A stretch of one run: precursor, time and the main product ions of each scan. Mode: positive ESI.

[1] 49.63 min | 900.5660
706.5895 -- 1000
283.0592 -- 483
640.6072 -- 431
715.4548 -- 359
882.7357 -- 259
618.6084 -- 184
841.7087 -- 171
839.9996 -- 168
184.1255 -- 163
881.7484 -- 132
840.8715 -- 127
857.8541 -- 126
265.1601 -- 96
813.6401 -- 90
814.4836 -- 85
637.4187 -- 80
617.8625 -- 72
641.5255 -- 67
865.9061 -- 66
352.9152 -- 63
818.9312 -- 63
562.4901 -- 57
314.1895 -- 57
284.0796 -- 55
514.2014 -- 54
873.2445 -- 51
811.8132 -- 50
864.9474 -- 50
497.3588 -- 50
613.7063 -- 49
891.0050 -- 48
862.9763 -- 48
658.7236 -- 47
616.1398 -- 47
758.6042 -- 43
504.4385 -- 43

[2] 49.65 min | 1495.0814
706.5920 -- 1000
707.5737 -- 854
790.6158 -- 330
789.6926 -- 284
788.6110 -- 164
714.5701 -- 89
690.4888 -- 65
806.5928 -- 58
802.9106 -- 51
804.7209 -- 49
782.6651 -- 45
740.6697 -- 39
772.5245 -- 35
763.7272 -- 35
728.6092 -- 34
720.5456 -- 31
791.5402 -- 28
1437.1019 -- 27
1425.0598 -- 25
756.6103 -- 24
1486.6117 -- 22
715.2559 -- 22
803.8694 -- 22
787.8079 -- 21
1235.3129 -- 21

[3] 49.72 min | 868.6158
685.4840 -- 1000
809.6206 -- 716
851.1138 -- 497
808.5005 -- 423
490.2614 -- 305
728.7643 -- 261
770.7861 -- 247
810.6169 -- 238
464.3841 -- 235
781.6255 -- 234
525.4390 -- 212
825.6853 -- 196
183.9785 -- 166
584.2190 -- 166
611.3810 -- 156
713.5325 -- 151
661.5795 -- 147
502.3798 -- 144
559.4597 -- 132
385.2865 -- 127
586.2240 -- 121
780.0579 -- 115
284.0887 -- 107
614.3134 -- 103
786.7466 -- 98
738.6385 -- 97
795.6224 -- 94
346.2114 -- 88
794.6056 -- 82
840.3066 -- 79
771.6819 -- 77
570.4616 -- 76
683.2112 -- 76
698.2960 -- 74
258.0941 -- 70
309.0890 -- 70

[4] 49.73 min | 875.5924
729.6376 -- 1000
635.3041 -- 850
731.7678 -- 826
747.4764 -- 805
831.5984 -- 776
656.5480 -- 746
735.4851 -- 707
789.0046 -- 705
690.3359 -- 665
813.5974 -- 642
687.7830 -- 604
293.0524 -- 597
471.5182 -- 571
184.1076 -- 549
307.3655 -- 487
789.6840 -- 477
649.5972 -- 475
207.0205 -- 450
669.5558 -- 440
777.6240 -- 399
871.0656 -- 350
787.0331 -- 343
614.5619 -- 326
772.8253 -- 318
383.2678 -- 307
353.1576 -- 259
647.1887 -- 254
774.3932 -- 251
857.5560 -- 247
856.9504 -- 214
264.2494 -- 170

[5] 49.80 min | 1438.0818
732.5930 -- 1000
706.5573 -- 958
746.5859 -- 143
720.5818 -- 140
707.5505 -- 78
915.5597 -- 71
731.7332 -- 69
889.5746 -- 63
730.6146 -- 59
1379.1198 -- 44
733.5872 -- 44
917.6685 -- 27
916.7208 -- 26
890.5657 -- 21

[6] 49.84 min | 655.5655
655.5734 -- 1000
371.2798 -- 292
341.4162 -- 182
267.1924 -- 63
367.3649 -- 60
203.1499 -- 60
315.3027 -- 48
297.2547 -- 48
161.1059 -- 47
581.6874 -- 46
373.3891 -- 44
159.1041 -- 40
175.0368 -- 40
173.1284 -- 39
247.2148 -- 38
171.1988 -- 36
637.4406 -- 36
339.2823 -- 33
215.2034 -- 32
289.2035 -- 30
187.1405 -- 30
368.3109 -- 28
365.3025 -- 28
599.6583 -- 28
265.2188 -- 28
199.2249 -- 28
145.0588 -- 28
201.1654 -- 28
329.3114 -- 26
353.3747 -- 25
189.1976 -- 24
185.1301 -- 24
342.3821 -- 22
563.5569 -- 22
209.1754 -- 21
299.2908 -- 20

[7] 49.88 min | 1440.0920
733.5887 -- 1000
707.5894 -- 953
706.5988 -- 892
732.5985 -- 833
734.5940 -- 333
708.5826 -- 225
747.5873 -- 152
721.5750 -- 145
720.5895 -- 123
746.6263 -- 113
1380.0006 -- 93
890.7059 -- 73
916.6494 -- 62
1381.0919 -- 54
748.5892 -- 53
889.6400 -- 49
915.6365 -- 45
722.6108 -- 34
917.7520 -- 23

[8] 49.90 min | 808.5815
184.0183 -- 1000
808.5776 -- 187
749.5714 -- 112
790.6597 -- 98
185.1289 -- 63
186.1660 -- 55
646.6992 -- 50
166.0370 -- 48
623.0574 -- 36
669.5449 -- 31
526.2150 -- 28
791.5201 -- 26
525.2664 -- 26
207.9305 -- 25
551.5305 -- 24

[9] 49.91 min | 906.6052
846.6224 -- 1000
847.7156 -- 654
888.6141 -- 384
887.8375 -- 260
664.6367 -- 256
870.6669 -- 231
624.3723 -- 212
849.4086 -- 204
804.3970 -- 169
808.8107 -- 148
714.5400 -- 145
429.2694 -- 143
865.8645 -- 139
599.7629 -- 133
602.7732 -- 132
340.9607 -- 112
450.4881 -- 112
603.4713 -- 111
734.6165 -- 109
528.4165 -- 105
750.7283 -- 100
728.6750 -- 98
819.4539 -- 96
889.7411 -- 94
874.8782 -- 92
592.6564 -- 88
754.8667 -- 86
355.0883 -- 86
723.5883 -- 84
882.2635 -- 82
267.0675 -- 80
352.4075 -- 74
647.5898 -- 67
261.9604 -- 63
501.2674 -- 63
836.4456 -- 60

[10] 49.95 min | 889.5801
706.5580 -- 1000
629.6551 -- 500
871.7544 -- 263
647.5948 -- 169
829.5975 -- 166
283.0252 -- 157
606.6179 -- 152
607.7070 -- 138
284.0642 -- 90
605.9907 -- 85
872.4948 -- 70
184.0241 -- 70
443.3764 -- 67
839.5303 -- 66
721.4362 -- 62
843.7495 -- 59
577.5292 -- 58
367.2463 -- 56
621.4194 -- 53
830.5286 -- 51
804.8779 -- 49
720.5597 -- 49
651.4536 -- 49
263.2221 -- 48
717.5596 -- 47
596.4578 -- 44
729.8394 -- 42
603.6442 -- 40
285.3441 -- 39
848.0360 -- 39
707.3101 -- 38
633.4111 -- 37
795.5293 -- 35
550.1415 -- 34
203.1285 -- 31
322.0248 -- 31

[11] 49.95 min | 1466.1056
733.5765 -- 1000
732.6022 -- 795
734.5845 -- 217
747.5916 -- 154
746.5952 -- 121
916.6782 -- 72
915.6107 -- 45
1406.1046 -- 40
748.6406 -- 35
1407.0345 -- 20

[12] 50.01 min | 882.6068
865.3228 -- 1000
184.1954 -- 868
478.2232 -- 534
864.5361 -- 481
723.4799 -- 471
784.7158 -- 401
473.3177 -- 372
560.1134 -- 321
502.5574 -- 295
504.5447 -- 291
234.2943 -- 241
823.1654 -- 216
820.8270 -- 202
699.5876 -- 84
373.3306 -- 63

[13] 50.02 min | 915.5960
184.0728 -- 1000
371.2936 -- 449
341.3051 -- 348
655.5695 -- 217
315.2672 -- 196
297.2560 -- 81
389.3054 -- 76
563.0688 -- 50
217.1946 -- 48
154.9371 -- 47
548.9583 -- 46
492.2194 -- 44
234.8519 -- 42
424.3992 -- 41
681.6879 -- 40
404.3342 -- 39
621.7283 -- 38
223.7992 -- 37
133.0777 -- 37

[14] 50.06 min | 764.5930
623.5453 -- 1000
666.4630 -- 478
184.0189 -- 254
706.5724 -- 64
579.5869 -- 50

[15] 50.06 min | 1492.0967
760.6265 -- 1000
732.6071 -- 860
759.6807 -- 410
733.6727 -- 209
758.6711 -- 195
774.7046 -- 176
734.6869 -- 150
746.6700 -- 150
786.8897 -- 116
773.4966 -- 101
772.7140 -- 76
757.7923 -- 73
943.7643 -- 72
735.5636 -- 71
756.7490 -- 60
707.7509 -- 59
709.7222 -- 52
1126.6846 -- 51
1433.2745 -- 50
969.7200 -- 50
783.6880 -- 44
785.5372 -- 41
845.8779 -- 38
772.0195 -- 35
761.4352 -- 34
708.8461 -- 34
747.5181 -- 34
784.6617 -- 33
748.5594 -- 31
691.6866 -- 29
1432.0770 -- 28
844.7224 -- 28
1474.1454 -- 25
1125.7043 -- 25
856.7300 -- 24
678.8627 -- 21

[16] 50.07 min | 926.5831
732.5496 -- 1000
783.4631 -- 350
481.2513 -- 330
908.7430 -- 319
587.2623 -- 289
345.2885 -- 262
666.6108 -- 225
547.2610 -- 212
584.5795 -- 210
909.6783 -- 210
569.1638 -- 147
764.5773 -- 144
837.5983 -- 131
298.9564 -- 122
685.8845 -- 118
814.5724 -- 105
625.3752 -- 99
855.8406 -- 99
897.5728 -- 88
639.5381 -- 88
869.7404 -- 84
549.4749 -- 81
819.0621 -- 77
627.5846 -- 74
643.9558 -- 66
661.1702 -- 56
306.0443 -- 55
557.5721 -- 54
889.8549 -- 47
303.9424 -- 42
650.4404 -- 40
281.0569 -- 36
629.6374 -- 36
665.7279 -- 29
289.3047 -- 29
591.6511 -- 25

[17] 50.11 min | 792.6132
733.5066 -- 1000
183.9842 -- 634
607.6949 -- 269
694.5840 -- 211
734.5255 -- 204
609.6266 -- 179
774.7111 -- 168
651.6385 -- 151
586.5288 -- 107
605.6055 -- 88
606.8157 -- 65
490.2783 -- 48
735.2798 -- 40
634.5524 -- 39
775.6808 -- 39
551.6432 -- 39
760.7360 -- 37
676.5569 -- 31
784.0594 -- 30
657.9630 -- 30
385.2878 -- 28
184.8759 -- 27
218.0007 -- 27
199.1234 -- 26
770.5002 -- 26
604.7156 -- 25
496.3505 -- 25
754.7629 -- 22
455.4331 -- 22
539.3859 -- 22
504.6732 -- 21

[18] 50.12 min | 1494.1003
761.7102 -- 1000
732.5992 -- 910
733.5663 -- 825
760.7379 -- 770
762.7007 -- 258
734.6949 -- 182
944.7445 -- 179
746.6853 -- 178
775.7051 -- 166
915.7705 -- 159
1128.6039 -- 117
735.8960 -- 59
1126.9191 -- 54
788.2230 -- 48
1109.7842 -- 47
1434.1104 -- 46
1366.4921 -- 44
1476.0499 -- 42
946.4231 -- 41
747.6912 -- 35
706.7068 -- 30
916.8109 -- 29
758.9510 -- 28
970.5282 -- 27
945.5828 -- 26
770.4999 -- 25
766.8802 -- 24
804.8279 -- 24
1363.7983 -- 24
855.0916 -- 24
505.4578 -- 22
794.5927 -- 22
1221.3723 -- 21

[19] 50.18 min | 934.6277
629.6565 -- 1000
899.5271 -- 440
287.1259 -- 242
743.8470 -- 162
906.6887 -- 136
530.1862 -- 132
903.7928 -- 127
611.5181 -- 127
917.6241 -- 125
706.6096 -- 124
657.6517 -- 120
624.2113 -- 103
263.2319 -- 100
694.4424 -- 97
717.6703 -- 96
916.6633 -- 87
647.6433 -- 79
860.4764 -- 78
400.4294 -- 75
265.2212 -- 69
878.5974 -- 65
334.2429 -- 61
675.5253 -- 61
664.5148 -- 59
549.9480 -- 58
586.7571 -- 53
350.1718 -- 50
875.7833 -- 50
902.6461 -- 49
798.5576 -- 49
876.9443 -- 49
715.3770 -- 49
681.7531 -- 47
656.5364 -- 45
462.9556 -- 42
283.0145 -- 33

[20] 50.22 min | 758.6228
184.0219 -- 1000
699.6606 -- 117
185.0325 -- 83
682.6405 -- 72
700.6730 -- 69
503.2476 -- 62
186.0234 -- 42
698.5527 -- 35
429.4664 -- 27
702.4541 -- 26
749.0521 -- 20

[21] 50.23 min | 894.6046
721.7095 -- 1000
876.6925 -- 876
684.4341 -- 725
503.0790 -- 641
882.6436 -- 529
689.8662 -- 509
305.1069 -- 350
535.8596 -- 304
471.1891 -- 289
737.5282 -- 267
877.4907 -- 233
711.7562 -- 220
673.5234 -- 156
771.7810 -- 108

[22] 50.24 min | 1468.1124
734.5605 -- 1000
733.5988 -- 733
735.5363 -- 601
732.5745 -- 289
736.5831 -- 199
748.6417 -- 131
749.7134 -- 119
747.6177 -- 108
1409.1208 -- 63
917.7054 -- 55
918.7578 -- 43
1408.1887 -- 31
916.5941 -- 31
919.7230 -- 28
746.6702 -- 26
819.7699 -- 25
915.8586 -- 22

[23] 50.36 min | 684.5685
265.2718 -- 1000
264.2683 -- 884
266.2751 -- 352
252.2683 -- 122
253.2718 -- 121
283.2824 -- 111
282.2788 -- 95
506.5197 -- 49
284.2857 -- 43
254.2747 -- 34
504.5083 -- 25
257.2668 -- 22
522.5147 -- 21

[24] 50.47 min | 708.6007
184.0733 -- 1000
185.0769 -- 306
186.0776 -- 180
124.9999 -- 26

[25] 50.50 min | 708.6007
184.0482 -- 1000
185.0813 -- 305
653.1915 -- 235
536.6093 -- 225
584.5748 -- 207
612.4316 -- 172
686.4584 -- 101
611.4929 -- 65
588.4927 -- 48
682.1115 -- 40
504.3198 -- 37

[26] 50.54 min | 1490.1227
732.5784 -- 1000
758.6127 -- 966
733.6266 -- 173
746.7118 -- 157
772.6125 -- 146
759.5810 -- 120
757.6884 -- 85
915.6436 -- 76
1431.1725 -- 57
756.5901 -- 50
941.6411 -- 49
784.6387 -- 29
773.7109 -- 26
782.6746 -- 24
783.6755 -- 22
707.6254 -- 22
747.6061 -- 22
706.5914 -- 20

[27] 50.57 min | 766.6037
184.0173 -- 1000
668.5918 -- 236
766.6129 -- 166
631.6860 -- 75
526.2648 -- 59
710.0763 -- 58
528.3632 -- 48
625.6422 -- 46
525.4277 -- 43
707.6182 -- 38
666.5592 -- 34
500.4228 -- 34
669.6766 -- 30
749.5691 -- 28
299.1131 -- 27
421.1125 -- 26
583.4761 -- 25
503.4474 -- 25
621.6128 -- 23
482.3628 -- 23
498.2901 -- 20

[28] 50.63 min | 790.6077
184.0771 -- 1000
692.6284 -- 420
605.7646 -- 390
628.7521 -- 183
262.2924 -- 170
610.8217 -- 136
603.6471 -- 132
662.9036 -- 111
649.6211 -- 100
772.5558 -- 76
731.4370 -- 70
550.3802 -- 50
522.2172 -- 43
184.8172 -- 40
476.3962 -- 33
478.0505 -- 30
526.3299 -- 21

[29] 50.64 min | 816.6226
184.0223 -- 1000
631.6110 -- 561
718.6273 -- 307
757.6935 -- 220
756.6575 -- 128
630.7183 -- 124
798.7760 -- 101
207.0256 -- 97
629.9274 -- 82
478.3724 -- 63
675.7102 -- 62
588.5039 -- 51
527.2939 -- 45
560.3767 -- 44
755.4678 -- 39
185.1755 -- 36
550.4764 -- 30
433.7711 -- 29
758.6804 -- 29
632.2917 -- 29
592.6980 -- 28
633.2806 -- 23
719.5768 -- 22

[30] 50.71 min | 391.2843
373.3606 -- 1000
329.3195 -- 464
279.1232 -- 412
261.1905 -- 362
348.2915 -- 334
148.9490 -- 132
113.0886 -- 87

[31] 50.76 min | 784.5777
184.0444 -- 1000
185.0811 -- 133
186.1505 -- 76
501.1580 -- 63
686.5797 -- 54
503.3135 -- 51
725.6040 -- 36
523.4199 -- 31
290.1776 -- 28
599.7689 -- 25
505.2966 -- 23

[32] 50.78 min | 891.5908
873.5903 -- 1000
805.2389 -- 751
709.7896 -- 684
708.7207 -- 671
877.0847 -- 646
859.6204 -- 639
769.9407 -- 582
310.2404 -- 481
827.8900 -- 434
480.4341 -- 387
831.8245 -- 360
533.3314 -- 338
268.2514 -- 263
635.5245 -- 248
778.7318 -- 140
774.0591 -- 138

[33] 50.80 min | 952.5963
628.7085 -- 1000
610.7123 -- 819
692.5603 -- 615
349.1129 -- 514
612.8452 -- 478
604.3550 -- 460
935.0419 -- 452
598.7051 -- 443
807.8325 -- 389
262.3006 -- 292
943.3928 -- 277
324.3702 -- 274
790.7010 -- 252
770.2097 -- 246
948.1018 -- 234
933.1525 -- 224
870.8052 -- 206
916.9680 -- 192
670.5503 -- 192
549.5211 -- 172
533.5155 -- 160
251.0868 -- 135
636.9589 -- 118
768.6211 -- 116
742.7898 -- 115
756.5471 -- 108
319.3129 -- 96
615.5892 -- 62

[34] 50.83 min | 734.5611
184.0190 -- 1000
185.0032 -- 296
186.0203 -- 113
482.4766 -- 28

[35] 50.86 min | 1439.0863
732.5801 -- 1000
706.5992 -- 918
733.5839 -- 744
707.6909 -- 481
916.7511 -- 357
705.6292 -- 243
915.7208 -- 201
746.6733 -- 156
917.6917 -- 140
747.7313 -- 115
734.5919 -- 101
720.7675 -- 80
889.6938 -- 77
721.5631 -- 68
1379.9973 -- 46
748.6874 -- 30
679.5321 -- 28
817.7135 -- 25
719.8395 -- 23
836.6201 -- 21
890.8810 -- 20

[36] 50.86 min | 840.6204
184.0733 -- 1000
476.3136 -- 202
504.3454 -- 165
125.0001 -- 90
266.0636 -- 69
306.0969 -- 51
207.9949 -- 48
211.1807 -- 42
445.2742 -- 41
741.3810 -- 40
721.4915 -- 40
748.2343 -- 39
394.2950 -- 37
95.0859 -- 37
156.1355 -- 37
302.8142 -- 36

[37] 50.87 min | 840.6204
780.5319 -- 1000
823.6790 -- 611
504.5760 -- 485
699.8179 -- 297
586.3683 -- 296
184.0735 -- 290
784.6823 -- 231
604.8149 -- 211
822.7633 -- 191
558.7037 -- 189
291.3645 -- 186
235.0833 -- 181
546.4283 -- 131
476.2816 -- 98
557.3530 -- 86
340.9008 -- 76
805.7450 -- 76
637.3687 -- 75
281.2625 -- 36

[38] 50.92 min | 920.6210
920.6240 -- 1000
799.6028 -- 747
911.2450 -- 714
666.4191 -- 675
562.5681 -- 547
759.7479 -- 522
638.3904 -- 448
438.1770 -- 356
821.9075 -- 341
521.7764 -- 323
393.2438 -- 321
797.6554 -- 305
891.5497 -- 274
265.0562 -- 254
533.7765 -- 218
678.6219 -- 162
456.5417 -- 138
830.7649 -- 125
338.9340 -- 125
840.4819 -- 99
383.3824 -- 75

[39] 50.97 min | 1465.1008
732.5746 -- 1000
733.5695 -- 339
758.6047 -- 145
746.6215 -- 145
706.6242 -- 128
759.5887 -- 97
747.5822 -- 65
915.6370 -- 60
707.5889 -- 45
942.6422 -- 38
941.6755 -- 31
705.7773 -- 29
1405.1050 -- 26
916.7223 -- 25
1406.1874 -- 25

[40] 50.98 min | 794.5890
611.4199 -- 1000
735.5387 -- 275
184.0953 -- 179
710.3625 -- 135
612.2449 -- 119
475.3923 -- 99
339.3110 -- 80
657.7990 -- 79
387.4398 -- 79
777.6965 -- 72
734.5511 -- 57
237.1317 -- 55
658.7770 -- 27

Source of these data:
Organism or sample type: Homo sapiens
Instrument: LTQ Orbitrap Velos
Preparation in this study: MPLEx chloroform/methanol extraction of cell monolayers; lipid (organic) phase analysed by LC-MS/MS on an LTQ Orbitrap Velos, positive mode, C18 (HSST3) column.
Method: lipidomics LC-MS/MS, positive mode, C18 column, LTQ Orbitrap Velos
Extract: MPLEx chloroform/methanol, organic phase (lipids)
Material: cultured lung cells, lipid extract
Strain: Calu-3
Time: 36 h
Treatment: mock infection
Title: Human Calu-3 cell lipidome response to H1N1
